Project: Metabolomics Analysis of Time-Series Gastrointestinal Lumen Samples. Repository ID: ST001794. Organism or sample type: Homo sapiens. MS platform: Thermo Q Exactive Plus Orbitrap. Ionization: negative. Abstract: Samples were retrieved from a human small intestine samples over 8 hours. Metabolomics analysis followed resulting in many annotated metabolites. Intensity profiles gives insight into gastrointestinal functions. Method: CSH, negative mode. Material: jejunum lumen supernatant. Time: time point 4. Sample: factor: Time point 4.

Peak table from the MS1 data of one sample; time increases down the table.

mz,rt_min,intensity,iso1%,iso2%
212.0960,10.77,2.6e5,-,-
215.0811,10.77,9.2e4,-,-
270.9743,10.77,7.0e4,-,-
196.0237,10.77,6.7e4,-,-
217.0380,10.77,6.2e4,-,-
246.9802,10.77,7.3e4,-,-
341.1265,10.77,6.8e4,-,-
495.0045,10.77,6.0e4,-,-
176.9824,10.78,2.2e5,-,-
819.6380,10.78,8.1e4,-,-
242.9846,10.78,6.0e4,-,-
218.9625,10.79,1.3e5,-,-
158.9703,10.79,7.6e4,-,-
383.1735,10.80,1.4e5,-,-
337.2351,10.80,7.6e4,-,-
414.9975,10.80,7.1e4,-,-
245.0670,10.80,7.1e4,-,-
705.5517,10.80,7.0e4,-,-
434.9796,10.80,6.0e4,-,-
508.9837,10.80,2.0e5,-,-
404.9503,10.80,1.5e5,-,-
494.9198,10.82,1.9e5,-,-
234.9199,10.82,1.4e5,-,-
359.9974,10.82,1.3e5,-,-
185.0458,10.82,9.1e4,-,-
379.2794,10.82,7.2e4,-,-
418.9116,10.82,6.9e4,-,-
468.9687,10.83,1.9e5,-,-
198.9742,10.83,6.8e4,-,-
218.0053,10.84,3.5e5,-,-
212.9265,10.84,3.2e5,-,-
379.2674,10.84,2.1e5,-,-
455.2488,10.84,7.6e4,-,-
330.9626,10.84,6.5e4,-,-
220.9948,10.85,1.3e5,-,-
300.1251,10.85,7.5e4,-,-
160.9724,10.85,7.0e4,-,-
550.9720,10.86,7.6e4,-,-
227.2007,10.86,7.1e4,-,-
400.9812,10.87,7.3e4,-,-
240.1047,10.88,1.2e5,-,-
141.0474,10.88,2.2e5,-,-
383.1736,10.88,1.3e5,-,-
211.0662,10.88,6.9e4,-,-
216.9957,10.89,8.9e4,-,-
262.9264,10.90,1.6e5,-,-
210.9306,10.91,1.3e5,-,-
146.0233,10.91,7.4e4,-,-
212.1347,10.91,4.7e5,-,-
141.0104,10.91,1.8e5,-,-
277.0274,10.91,1.7e5,-,-
302.9683,10.91,7.0e4,-,-
226.0896,10.92,2.3e5,-,-
439.2821,10.92,1.6e5,-,-
494.9683,10.92,1.4e5,-,-
220.0189,10.92,1.3e5,-,-
933.7246,10.92,7.7e4,-,-
290.1750,10.92,6.8e4,-,-
330.9139,10.92,6.5e4,-,-
507.3732,10.93,2.0e5,-,-
136.9896,10.93,1.4e5,-,-
396.9702,10.93,1.4e5,-,-
456.0161,10.93,7.8e4,-,-
418.9121,10.93,6.8e4,-,-
235.9721,10.93,5.8e4,-,-
458.9407,10.93,5.8e4,-,-
420.3221,10.93,1.6e5,-,-
274.9710,10.93,7.9e4,-,-
551.0308,10.93,7.5e4,-,-
434.9797,10.93,6.9e4,-,-
284.9895,10.94,4.3e5,-,-
469.2645,10.94,3.2e5,21,-
891.6760,10.94,2.0e5,-,-
332.9946,10.94,1.7e5,-,-
334.9494,10.94,1.6e5,-,-
440.9476,10.94,1.5e5,-,-
347.0103,10.94,1.5e5,-,-
215.0810,10.94,1.2e5,-,-
705.5512,10.94,7.2e4,-,-
391.4293,10.94,6.0e4,-,-
384.9702,10.95,1.4e5,-,-
196.0238,10.95,1.3e5,-,-
159.9775,10.95,1.2e5,-,-
550.9720,10.95,6.3e4,-,-
138.0182,10.96,7.5e4,-,-
211.0663,10.96,6.3e4,-,-
125.0416,10.96,6.2e4,-,-
364.9777,10.96,6.3e4,-,-
141.0517,10.97,3.5e5,-,-
334.1057,10.97,7.1e4,-,-
441.0330,10.97,6.3e4,-,-
292.0102,10.98,1.5e5,-,-
306.9546,10.98,7.3e4,-,-
444.9834,10.98,5.9e4,-,-
482.9847,10.99,2.0e5,-,-
356.2798,10.99,6.2e4,-,-
198.9743,10.99,7.1e4,-,-
370.8672,10.99,6.7e4,-,-
116.0239,10.99,6.0e4,-,-
310.9013,11.00,1.5e5,-,-
414.9970,11.00,6.5e4,-,-
176.9824,11.00,1.8e5,-,-
480.9885,11.00,1.4e5,-,-
304.2090,11.00,7.6e4,-,-
359.9974,11.00,7.3e4,-,-
470.2674,11.00,6.2e4,-,-
188.9703,11.01,1.4e5,-,-
233.9230,11.01,7.5e4,-,-
137.0259,11.02,1.7e5,-,-
213.0188,11.02,1.5e5,-,-
494.9682,11.02,1.3e5,-,-
308.9508,11.02,7.7e4,-,-
246.9803,11.02,7.3e4,-,-
331.0356,11.02,6.7e4,-,-
145.0855,11.02,6.6e4,-,-
212.0961,11.04,2.2e5,-,-
226.0535,11.04,8.1e4,-,-
318.9792,11.04,6.9e4,-,-
215.0802,11.04,6.5e4,-,-
454.9530,11.04,5.9e4,-,-
577.4131,11.04,1.7e5,-,-
455.2491,11.04,1.3e5,-,-
417.3211,11.04,8.2e4,-,-
160.9723,11.04,7.8e4,-,-
316.9767,11.04,7.3e4,-,-
365.2660,11.04,7.2e4,-,-
135.0344,11.05,2.5e5,-,-
213.0890,11.05,1.7e5,-,-
322.9476,11.05,1.4e5,-,-
494.9195,11.05,1.4e5,-,-
141.0241,11.05,8.9e4,-,-
300.1253,11.05,8.1e4,-,-
196.0238,11.05,7.7e4,-,-
173.1168,11.05,7.4e4,-,-
382.9139,11.05,6.1e4,-,-
233.1539,11.05,6.0e4,-,-
368.2459,11.06,3.3e5,-,-
414.9974,11.06,1.5e5,-,-
933.7240,11.06,8.4e4,-,-
444.9832,11.06,6.2e4,-,-
450.3139,11.07,1.7e5,-,-
213.0148,11.07,1.2e5,-,-
495.0046,11.07,1.4e5,-,-
445.3527,11.07,7.9e4,-,-
294.1785,11.07,7.2e4,-,-
137.0258,11.08,2.0e5,-,-
892.6790,11.08,1.5e5,-,-
158.9702,11.08,7.5e4,-,-
138.0181,11.08,7.4e4,-,-
394.2618,11.09,7.6e4,-,-
341.1264,11.09,5.9e4,-,-
115.9192,11.10,1.7e5,-,-
135.0343,11.10,2.4e5,-,-
143.1062,11.12,5.7e5,-,-
334.1057,11.12,1.4e5,-,-
396.9700,11.12,7.6e4,-,-
463.0112,11.13,1.5e5,-,-
262.0201,11.13,1.8e5,-,-
192.9572,11.13,1.6e5,-,-
448.9952,11.13,1.6e5,-,-
302.0876,11.13,1.2e5,-,-
819.6383,11.13,1.2e5,-,-
400.9816,11.13,8.1e4,-,-
337.2352,11.13,7.8e4,-,-
278.9381,11.13,7.7e4,-,-
234.9808,11.13,7.2e4,-,-
330.9625,11.13,6.5e4,-,-
336.9632,11.14,2.5e5,-,-
266.9624,11.14,2.0e5,-,-
456.0158,11.14,6.7e4,-,-
218.9625,11.14,6.5e4,-,-
201.0243,11.15,2.3e5,-,-
444.9832,11.15,1.6e5,-,-
166.9924,11.15,5.9e4,-,-
256.0820,11.16,1.4e5,-,-
227.2007,11.16,1.4e5,-,-
382.9143,11.16,7.8e4,-,-
350.9616,11.16,7.5e4,-,-
212.0516,11.16,2.8e5,-,-
306.9546,11.16,1.1e5,-,-
404.9504,11.16,6.7e4,-,-
396.9295,11.17,1.9e5,-,-
483.3263,11.17,1.5e5,-,-
127.0361,11.17,1.4e5,-,-
220.9948,11.17,1.3e5,-,-
215.0813,11.17,7.5e4,-,-
129.0542,11.17,7.1e4,-,-
455.0483,11.17,6.0e4,-,-
579.0041,11.17,5.9e4,-,-
507.3744,11.18,2.1e5,-,-
933.7249,11.18,1.1e5,-,-
482.3316,11.18,8.7e4,-,-
282.9749,11.18,7.9e4,-,-
118.0283,11.19,2.4e5,-,-
129.9743,11.19,1.4e5,-,-
248.9961,11.20,1.8e5,-,-
466.9735,11.20,1.3e5,-,-
176.9824,11.20,1.8e5,-,-
208.9336,11.20,1.7e5,-,-
232.9782,11.20,8.0e4,-,-
213.1347,11.21,1.6e5,-,-
138.0181,11.21,7.2e4,-,-
356.2796,11.21,6.1e4,-,-
157.0855,11.22,1.6e5,-,-
198.9743,11.22,9.3e4,-,-
143.9899,11.22,1.7e5,-,-
212.0960,11.23,2.8e5,-,-
455.0488,11.23,1.7e5,-,-
300.9111,11.23,7.4e4,-,-
350.9621,11.23,6.7e4,-,-
398.9859,11.24,2.7e5,-,-
135.0343,11.24,2.6e5,-,-
445.2202,11.24,1.4e5,-,-
322.9475,11.24,1.3e5,-,-
146.0233,11.24,8.3e4,-,-
220.9593,11.24,7.6e4,-,-
142.0217,11.24,7.3e4,-,-
254.9601,11.25,5.3e5,-,-
366.9924,11.25,3.6e5,-,-
522.9996,11.25,2.6e5,-,-
225.1096,11.25,1.4e5,-,-
234.9200,11.25,1.4e5,-,-
456.0160,11.25,1.3e5,-,-
404.8960,11.25,8.0e4,-,-
483.3265,11.25,8.0e4,-,-
470.2665,11.25,7.5e4,-,-
160.9723,11.25,6.6e4,-,-
403.3056,11.25,6.2e4,-,-
330.9990,11.25,4.6e5,-,-
508.9839,11.25,2.4e5,-,-
412.9167,11.25,1.4e5,-,-
306.9547,11.25,7.9e4,-,-
235.9723,11.25,6.6e4,-,-
394.2616,11.26,1.7e5,-,-
148.1116,11.26,1.5e5,-,-
564.9877,11.26,1.4e5,-,-
220.0190,11.26,6.8e4,-,-
777.5915,11.26,6.2e4,-,-
511.0157,11.26,5.8e4,-,-
418.9120,11.27,7.7e4,-,-
274.9709,11.27,7.4e4,-,-
183.0319,11.27,5.8e4,-,-
458.9408,11.28,5.9e4,-,-
311.1678,11.29,2.5e5,-,-
137.0260,11.29,2.5e5,-,-
933.7248,11.29,1.2e5,-,-
300.1253,11.29,8.1e4,-,-
141.0474,11.30,2.5e5,-,-
233.9230,11.30,7.1e4,-,-
252.9463,11.30,6.3e4,-,-
413.0018,11.31,3.1e5,-,-
141.0088,11.31,2.6e5,-,-
332.9946,11.31,1.9e5,-,-
619.4608,11.31,1.3e5,-,-
494.9197,11.31,8.5e4,-,-
138.0181,11.31,6.9e4,-,-
215.0813,11.31,6.5e4,-,-
469.0275,11.31,5.6e5,-,-
325.1833,11.31,3.2e5,-,-
212.0517,11.31,2.9e5,-,-
269.0875,11.31,1.7e5,-,-
483.3263,11.31,1.5e5,-,-
352.9768,11.31,1.3e5,-,-
486.8994,11.31,8.3e4,-,-
294.1785,11.31,6.9e4,-,-
508.3747,11.31,6.8e4,-,-
256.9565,11.31,6.7e4,-,-
300.9109,11.31,6.5e4,-,-
508.3484,11.31,6.5e4,-,-
212.0993,11.32,2.1e5,-,-
158.9703,11.32,7.2e4,-,-
396.9702,11.32,6.9e4,-,-
300.0085,11.32,6.6e4,-,-
226.0534,11.33,7.7e4,-,-
129.0040,11.33,6.2e4,-,-
434.9798,11.34,1.3e5,-,-
388.9575,11.34,7.8e4,-,-
558.3261,11.34,6.0e4,-,-
129.0541,11.34,1.4e5,-,-
466.9723,11.34,7.3e4,-,-
135.0343,11.35,2.8e5,-,-
176.9823,11.35,1.7e5,-,-
215.0812,11.35,6.4e4,-,-
220.9591,11.35,5.8e4,-,-
160.9723,11.36,6.7e4,-,-
213.0219,11.37,1.7e5,-,-
404.9504,11.37,7.9e4,-,-
320.9702,11.37,7.6e4,-,-
242.9847,11.37,6.0e4,-,-
159.9742,11.38,3.7e5,-,-
127.0361,11.38,1.2e5,-,-
418.9114,11.38,6.5e4,-,-
212.0486,11.38,1.8e5,-,-
359.9977,11.38,1.2e5,-,-
302.9681,11.38,7.4e4,-,-
215.0034,11.39,3.9e5,-,-
507.3740,11.39,2.1e5,-,-
363.2561,11.39,7.6e4,-,-
482.3321,11.39,7.5e4,-,-
705.5515,11.39,7.4e4,-,-
368.2457,11.40,3.0e5,-,-
374.0126,11.40,2.3e5,-,-
511.0159,11.40,1.3e5,-,-
304.2095,11.40,1.0e5,-,-
286.9109,11.41,1.4e5,-,-
143.0697,11.41,8.0e4,-,-
409.2904,11.41,6.1e4,-,-
819.6381,11.41,1.6e5,-,-
365.2659,11.41,6.9e4,-,-
138.0181,11.41,6.8e4,-,-
212.0517,11.42,2.6e5,-,-
233.1540,11.42,7.0e4,-,-
322.9664,11.42,5.8e4,-,-
135.0344,11.43,2.2e5,-,-
224.0222,11.43,2.1e5,-,-
141.0103,11.43,2.0e5,-,-
394.2617,11.43,6.3e4,-,-
137.0259,11.44,1.5e5,-,-
444.9832,11.44,1.5e5,-,-
255.1529,11.44,6.9e4,-,-
427.0172,11.44,2.2e5,-,-
140.9792,11.44,6.5e4,-,-
238.9677,11.44,5.9e4,-,-
274.1805,11.44,5.8e4,-,-
135.0344,11.45,2.5e5,-,-
344.9293,11.45,2.3e5,-,-
577.4132,11.45,1.8e5,-,-
394.2865,11.45,1.8e5,-,-
156.9796,11.45,1.6e5,-,-
455.2490,11.45,1.2e5,-,-
456.0156,11.45,7.6e4,-,-
341.1265,11.45,7.1e4,-,-
145.0855,11.45,7.1e4,-,-
212.9263,11.46,2.6e5,-,-
370.2427,11.46,1.4e5,-,-
235.9722,11.46,8.0e4,-,-
302.0877,11.47,1.3e5,-,-
564.9870,11.47,7.6e4,-,-
212.0960,11.48,2.9e5,-,-
212.0483,11.48,2.2e5,-,-
213.0891,11.48,1.9e5,-,-
495.0051,11.48,1.2e5,-,-
245.0671,11.48,1.2e5,-,-
590.9872,11.48,7.9e4,-,-
550.9719,11.49,7.5e4,-,-
116.9270,11.50,1.6e5,-,-
274.9709,11.50,7.0e4,-,-
359.9972,11.50,6.6e4,-,-
522.9993,11.50,2.5e5,-,-
352.9767,11.50,1.3e5,-,-
158.9701,11.50,8.0e4,-,-
337.2354,11.50,7.8e4,-,-
308.9510,11.50,6.7e4,-,-
409.2438,11.50,6.5e4,-,-
306.0256,11.51,3.8e5,-,-
220.0190,11.51,1.3e5,-,-
310.9014,11.51,7.8e4,-,-
511.0155,11.52,7.7e4,-,-
135.0344,11.53,2.5e5,-,-
362.9808,11.54,2.6e5,-,-
181.0080,11.54,2.0e5,-,-
430.9676,11.54,1.6e5,-,-
227.2007,11.54,1.3e5,-,-
537.0152,11.55,2.7e5,-,-
472.9558,11.55,7.3e4,-,-
143.0698,11.55,7.2e4,-,-
388.0286,11.56,2.3e5,-,-
551.0307,11.56,1.9e5,-,-
213.0221,11.56,1.5e5,-,-
246.9802,11.56,6.9e4,-,-
388.9574,11.56,6.1e4,-,-
305.0585,11.57,5.4e5,-,-
291.0429,11.57,4.1e5,-,-
234.9807,11.57,9.3e4,-,-
160.9723,11.57,8.1e4,-,-
215.0812,11.57,7.6e4,-,-
409.2901,11.57,7.3e4,-,-
409.2435,11.57,6.0e4,-,-
294.1785,11.57,5.9e4,-,-
497.0006,11.58,2.2e5,-,-
463.0111,11.58,2.1e5,-,-
356.2797,11.58,6.6e4,-,-
300.0083,11.59,1.2e5,-,-
605.0027,11.59,7.1e4,-,-
400.9810,11.59,7.0e4,-,-
224.0222,11.59,2.5e5,-,-
373.0456,11.59,2.1e5,-,-
383.1735,11.59,1.7e5,-,-
511.0156,11.59,8.3e4,-,-
234.9200,11.59,8.0e4,-,-
338.9595,11.59,6.1e4,-,-
297.9968,11.59,5.8e4,-,-
345.0145,11.60,4.3e5,-,-
387.0615,11.60,2.8e5,-,-
347.0102,11.60,1.8e5,-,-
416.9525,11.60,1.7e5,-,-
466.9725,11.60,1.3e5,-,-
550.9720,11.60,8.3e4,-,-
590.9873,11.60,7.6e4,-,-
455.2493,11.60,7.2e4,-,-
